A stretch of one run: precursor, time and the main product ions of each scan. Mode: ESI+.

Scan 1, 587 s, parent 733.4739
++++ (over 70%): 611.503. +++ (30 to 70%): 148.998 607.468 733.475. ++ (10 to 30%): 261.223 585.487 605.515 608.470 612.507 730.444. + (up to 10%): 121.102 133.102 149.135 183.043 282.277 335.256 351.290 465.239 547.475 560.467 573.485 586.489 595.482 606.518 609.468 611.420 729.440 731.450.

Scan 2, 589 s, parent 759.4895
++++ (over 70%): 184.074. ++ (10 to 30%): 148.997 573.489 575.504 633.486 759.493. + (up to 10%): 185.076 574.492 576.505 611.502 634.489 741.442 756.555 757.555.

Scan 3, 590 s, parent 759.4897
++++ (over 70%): 184.075. +++ (30 to 70%): 148.999 575.503 759.491. ++ (10 to 30%): 573.488 576.507 633.485 634.492. + (up to 10%): 185.076 574.488 611.505 612.512 615.430 756.555 757.548.

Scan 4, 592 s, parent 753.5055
++++ (over 70%): 184.075. +++ (30 to 70%): 315.233 624.509 627.498. ++ (10 to 30%): 148.998 183.044 313.275 371.261 372.265 611.502 628.500 753.504. + (up to 10%): 121.101 184.043 201.056 259.209 273.188 316.235 335.252 353.245 389.271 573.488 612.509 623.505 625.514 629.518 633.482 750.510.

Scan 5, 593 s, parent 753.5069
++++ (over 70%): 184.075. +++ (30 to 70%): 315.233 371.259 627.500. ++ (10 to 30%): 149.001 183.042 313.275 372.263 611.501 624.509 625.507 628.501 753.497. + (up to 10%): 121.105 145.102 165.129 201.054 287.235 316.239 353.245 373.268 389.268 390.268 421.274 573.488 623.507 750.503 751.512.

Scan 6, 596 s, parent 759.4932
++++ (over 70%): 184.074 573.488. +++ (30 to 70%): 148.998 575.502 633.485 759.494. ++ (10 to 30%): 574.487 576.506 611.502 634.485. + (up to 10%): 109.102 121.100 125.002 167.007 183.043 185.078 239.241 313.273 465.235 481.271 612.506 613.512 635.498 704.627 756.466 756.552 757.502 757.554.

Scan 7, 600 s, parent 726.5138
++++ (over 70%): 599.503. +++ (30 to 70%): 600.507. ++ (10 to 30%): 263.238 337.274 597.487. + (up to 10%): 95.087 109.102 123.118 137.133 148.998 183.043 245.228 338.279 598.491 601.511 723.486.

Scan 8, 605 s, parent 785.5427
++++ (over 70%): 599.504. +++ (30 to 70%): 600.506. ++ (10 to 30%): 601.514. + (up to 10%): 95.086 123.119 183.041 184.075 263.237 337.276 573.487 574.491 597.485 598.491 602.522.

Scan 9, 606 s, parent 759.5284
++++ (over 70%): 573.487. +++ (30 to 70%): 574.491. ++ (10 to 30%): 575.496. + (up to 10%): 183.041 184.074 239.238 261.223 313.274.

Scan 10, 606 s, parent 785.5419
++++ (over 70%): 599.503. +++ (30 to 70%): 600.505. ++ (10 to 30%): 597.489 601.518. + (up to 10%): 123.117 183.042 184.074 263.237 337.276 573.488 574.492 598.491 602.515.

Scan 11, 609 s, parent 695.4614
++++ (over 70%): 573.488. ++ (10 to 30%): 313.274 574.491. + (up to 10%): 95.087 183.043 239.238 261.221 335.258.

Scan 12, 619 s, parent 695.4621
++++ (over 70%): 573.488. ++ (10 to 30%): 313.275 574.492. + (up to 10%): 95.087 109.103 121.103 135.118 183.042 239.238 261.223 317.250 335.259.

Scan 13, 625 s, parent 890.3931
++++ (over 70%): 721.477. +++ (30 to 70%): 148.998 595.471 722.482. ++ (10 to 30%): 573.490 596.478 723.490. + (up to 10%): 167.011 465.239 574.490 706.676 707.674 743.459 744.456.

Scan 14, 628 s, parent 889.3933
++++ (over 70%): 721.476. +++ (30 to 70%): 148.998 595.474 722.479. ++ (10 to 30%): 573.483 596.472 723.481. + (up to 10%): 574.488 597.486 706.671 707.677 724.685 743.446.

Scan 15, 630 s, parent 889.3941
++++ (over 70%): 721.477. +++ (30 to 70%): 148.998 595.470 722.477. ++ (10 to 30%): 573.485 596.471. + (up to 10%): 167.008 280.262 443.250 465.238 574.495 575.495 597.465 706.670 707.679 723.479 724.689 725.682 743.461.

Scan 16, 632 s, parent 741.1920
++++ (over 70%): 599.504. +++ (30 to 70%): 148.997 573.489 600.507. ++ (10 to 30%): 183.042 465.234 574.490 595.472 597.486 617.454 619.467. + (up to 10%): 109.101 121.103 135.115 170.980 263.238 265.260 301.205 313.277 323.193 335.255 337.273 339.292 443.252 487.219 598.497 601.513 621.483.

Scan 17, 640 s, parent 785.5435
++++ (over 70%): 599.503. +++ (30 to 70%): 600.505. ++ (10 to 30%): 573.489 601.515. + (up to 10%): 95.085 183.042 265.255 335.259 337.276 339.288 574.492 597.486 598.491 602.521.

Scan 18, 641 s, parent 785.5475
++++ (over 70%): 599.503. +++ (30 to 70%): 600.507. ++ (10 to 30%): 573.487 601.514. + (up to 10%): 183.041 261.222 263.235 574.493 597.485 598.494 602.514.

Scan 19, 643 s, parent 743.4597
++++ (over 70%): 148.998 599.504 621.485. +++ (30 to 70%): 573.487 743.458. ++ (10 to 30%): 167.008 465.238 574.493 597.486 600.508 619.467 622.488. + (up to 10%): 121.101 170.982 183.043 263.237 265.251 301.211 313.276 335.257 467.257 487.221 575.491 598.491 601.512 617.456 620.474 639.496.

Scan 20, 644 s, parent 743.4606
++++ (over 70%): 148.999 599.503 621.485. +++ (30 to 70%): 573.489 743.459. ++ (10 to 30%): 465.238 574.492 600.508 619.468 622.490. + (up to 10%): 121.102 123.117 135.117 167.009 183.042 261.226 263.236 313.275 335.259 467.253 469.269 487.220 575.495 597.488 601.510 617.449 620.472 639.496.

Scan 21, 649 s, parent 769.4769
++++ (over 70%): 769.475. +++ (30 to 70%): 599.503. ++ (10 to 30%): 600.504 767.457. + (up to 10%): 107.088 170.978 183.043 195.001 261.217 263.238 323.196 325.212 327.228 337.275 338.278 339.289 465.239 466.241 467.240 487.218 489.242 490.234 573.481 596.482 597.485 601.514 643.535 766.444.

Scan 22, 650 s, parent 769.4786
++++ (over 70%): 769.475. +++ (30 to 70%): 599.504. ++ (10 to 30%): 600.508. + (up to 10%): 123.119 170.978 183.043 201.053 261.219 323.196 325.212 327.228 335.256 337.276 338.278 339.291 465.237 466.237 467.252 469.273 487.219 489.232 491.256 573.486 597.498 600.439 601.515 641.519 767.465.

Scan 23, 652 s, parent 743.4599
++++ (over 70%): 148.998 743.459. +++ (30 to 70%): 573.488 599.504 621.485. ++ (10 to 30%): 465.236 574.493 600.510 622.490. + (up to 10%): 121.102 167.008 170.980 183.043 301.214 313.274 323.196 335.258 466.241 467.255 487.220 597.487 601.511 617.453 619.469 620.473 639.495.

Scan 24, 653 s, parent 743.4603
++++ (over 70%): 148.998 599.504 621.484 743.459. +++ (30 to 70%): 573.488. ++ (10 to 30%): 465.239 574.492 600.506 619.468 622.491. + (up to 10%): 95.088 109.102 121.102 167.009 170.980 183.042 261.224 263.238 301.211 323.197 335.261 466.245 467.250 487.220 597.486 601.514 620.475 639.501.

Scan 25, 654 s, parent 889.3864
++++ (over 70%): 721.479. +++ (30 to 70%): 148.998 595.471 722.478. ++ (10 to 30%): 573.488 596.482. + (up to 10%): 574.489 597.475 723.481 743.461 844.396.

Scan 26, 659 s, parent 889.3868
++++ (over 70%): 721.477. +++ (30 to 70%): 595.467 722.479. ++ (10 to 30%): 148.998 573.481 596.473 723.491. + (up to 10%): 167.009 465.236 574.495 597.464 743.458.

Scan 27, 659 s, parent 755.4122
++++ (over 70%): 573.487. ++ (10 to 30%): 335.151 574.490. + (up to 10%): 183.042 189.006 225.042 227.034 227.057 239.240 253.075 279.088 313.273 337.151 338.154 371.259 574.430 575.499.

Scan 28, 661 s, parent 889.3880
++++ (over 70%): 721.478. +++ (30 to 70%): 148.998 595.470 722.479. ++ (10 to 30%): 573.486 596.472 723.482. + (up to 10%): 167.006 574.492 596.401 597.484 743.461 744.465.

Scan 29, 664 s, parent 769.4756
++++ (over 70%): 769.476. ++ (10 to 30%): 599.503. + (up to 10%): 148.999 170.980 183.039 323.192 325.210 326.217 327.228 339.285 465.239 467.249 469.276 487.220 488.227 489.235 491.251 492.248 573.491 595.459 597.477 598.495 600.507 641.510 766.435 767.459.

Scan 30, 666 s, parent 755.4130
++++ (over 70%): 573.490. +++ (30 to 70%): 335.151. ++ (10 to 30%): 225.039 227.035 279.087 574.491. + (up to 10%): 155.011 183.039 189.004 191.004 203.018 213.041 223.028 226.049 237.042 239.238 243.052 281.084 313.274 315.221 333.139 335.255 336.157 337.149 627.454 707.430 752.498 753.490.

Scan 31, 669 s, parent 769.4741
++++ (over 70%): 769.475. + (up to 10%): 170.983 183.042 194.998 323.195 325.213 326.216 327.228 465.237 466.240 467.249 469.267 487.220 488.219 489.233 490.228 491.248 599.503 600.508 766.441 767.461.

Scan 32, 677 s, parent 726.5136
++++ (over 70%): 599.505. +++ (30 to 70%): 148.998 597.479 600.506 723.485. ++ (10 to 30%): 575.496 724.485. + (up to 10%): 95.087 109.100 121.100 135.119 149.132 150.000 151.004 155.012 183.042 261.219 263.237 265.256 317.250 335.259 337.272 339.296 574.491 596.471 598.481 601.512 722.480.

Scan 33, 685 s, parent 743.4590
++++ (over 70%): 743.459. ++ (10 to 30%): 148.998 465.236 599.501 621.484. + (up to 10%): 135.119 167.007 170.980 211.011 301.211 302.217 323.197 324.195 409.210 443.255 466.242 467.247 469.271 483.248 487.221 488.226 573.488 597.483 600.506 617.451 619.466 622.487.

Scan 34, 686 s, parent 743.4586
++++ (over 70%): 743.458. ++ (10 to 30%): 148.998 465.239 599.504 621.485. + (up to 10%): 121.102 167.008 170.980 183.045 211.013 263.235 301.212 302.220 323.196 324.200 443.252 444.260 466.241 467.254 487.219 488.221 573.491 597.490 600.506 617.454 619.464 622.486 639.494.

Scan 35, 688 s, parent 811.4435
++++ (over 70%): 743.459. +++ (30 to 70%): 744.462. ++ (10 to 30%): 745.465. + (up to 10%): 170.980 443.255 465.244 487.213 811.445.

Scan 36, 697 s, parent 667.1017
++++ (over 70%): 667.105. + (up to 10%): 651.428 652.095.

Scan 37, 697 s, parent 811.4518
++++ (over 70%): 743.461. +++ (30 to 70%): 744.461. ++ (10 to 30%): 745.464. + (up to 10%): 443.248 465.240 487.224.

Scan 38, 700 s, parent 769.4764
++++ (over 70%): 769.474. + (up to 10%): 148.998 170.981 323.195 324.202 325.212 326.214 327.229 328.234 431.192 465.236 466.243 467.256 469.270 487.223 488.225 489.234 491.254 492.256 599.497 600.511 625.521 647.515 766.444 767.378 767.461 767.620.

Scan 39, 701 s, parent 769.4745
++++ (over 70%): 769.476. + (up to 10%): 148.998 170.981 211.010 323.198 324.207 325.215 326.214 327.227 328.232 465.239 466.242 467.251 469.268 470.277 487.219 488.220 489.237 490.250 491.255 492.261 493.258 599.506 600.507 625.518 647.499 766.442 767.458.

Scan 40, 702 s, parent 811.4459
++++ (over 70%): 743.458. +++ (30 to 70%): 744.463. ++ (10 to 30%): 745.465. + (up to 10%): 323.199 465.236 487.217.

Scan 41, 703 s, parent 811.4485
++++ (over 70%): 743.461. +++ (30 to 70%): 744.462. ++ (10 to 30%): 745.469. + (up to 10%): 323.197 443.258 465.236 743.363.

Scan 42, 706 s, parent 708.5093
++++ (over 70%): 607.387. +++ (30 to 70%): 495.268 551.328 608.394 663.451 664.456. ++ (10 to 30%): 149.000 496.268 552.329 665.452. + (up to 10%): 553.334 561.486 583.470 609.391 705.450.

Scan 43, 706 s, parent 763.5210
++++ (over 70%): 101.072. ++ (10 to 30%): 323.196 465.243 487.218. + (up to 10%): 102.074 120.970 148.998 170.979 325.215 327.231 573.490 574.489 760.593 761.440.

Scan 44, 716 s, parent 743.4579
++++ (over 70%): 743.458. ++ (10 to 30%): 148.998 465.237 621.486. + (up to 10%): 167.008 170.979 211.010 301.211 302.219 323.194 324.197 409.210 443.252 466.240 467.244 487.218 488.220 573.488 595.468 597.491 599.502 600.505 601.513 617.456 619.466 622.486 639.505 740.431.

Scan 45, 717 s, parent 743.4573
++++ (over 70%): 743.459. ++ (10 to 30%): 148.998 465.236 621.485. + (up to 10%): 149.134 167.009 170.981 301.211 302.215 323.196 324.200 409.202 443.256 444.256 466.240 467.250 469.269 487.220 488.221 573.485 597.494 599.501 600.503 617.452 619.468 620.472 622.492 639.495.

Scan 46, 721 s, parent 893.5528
++++ (over 70%): 539.241. +++ (30 to 70%): 540.247 615.258 893.555. + (up to 10%): 148.998 541.245 583.234 595.464 614.247 616.259 721.483 722.479 743.465 744.458 769.480.

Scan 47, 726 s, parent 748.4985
++++ (over 70%): 148.998. +++ (30 to 70%): 621.485 622.487 745.466 748.494. ++ (10 to 30%): 465.238 599.503 746.477. + (up to 10%): 167.009 466.244 467.248 469.269 600.507 601.511 619.465 620.476 623.491 639.499 744.456.

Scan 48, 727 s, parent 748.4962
++++ (over 70%): 148.998 621.484. +++ (30 to 70%): 599.506 622.487 745.468 748.498. ++ (10 to 30%): 465.240 600.508 744.463 746.472. + (up to 10%): 121.102 167.008 466.235 467.250 469.270 601.510 619.465 620.474 623.491 639.488.

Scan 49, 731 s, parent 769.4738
++++ (over 70%): 769.474. ++ (10 to 30%): 767.460. + (up to 10%): 148.997 170.980 323.193 324.195 325.211 327.228 328.233 465.236 466.240 467.253 469.266 487.221 488.223 489.233 491.252 625.526 647.504 766.426 767.643.

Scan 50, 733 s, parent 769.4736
++++ (over 70%): 769.475. ++ (10 to 30%): 767.459. + (up to 10%): 148.996 170.980 323.198 324.197 325.215 327.227 465.240 466.245 467.256 469.266 487.219 488.217 489.231 490.238 491.251 625.511 647.501 767.655.

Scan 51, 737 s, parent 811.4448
++++ (over 70%): 743.458. +++ (30 to 70%): 744.460. ++ (10 to 30%): 745.463. + (up to 10%): 301.214 465.238 487.218.

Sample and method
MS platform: maXis
Run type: blank
Method: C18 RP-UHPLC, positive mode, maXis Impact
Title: GFOP - Food - Plate20 fruit/veg
MassIVE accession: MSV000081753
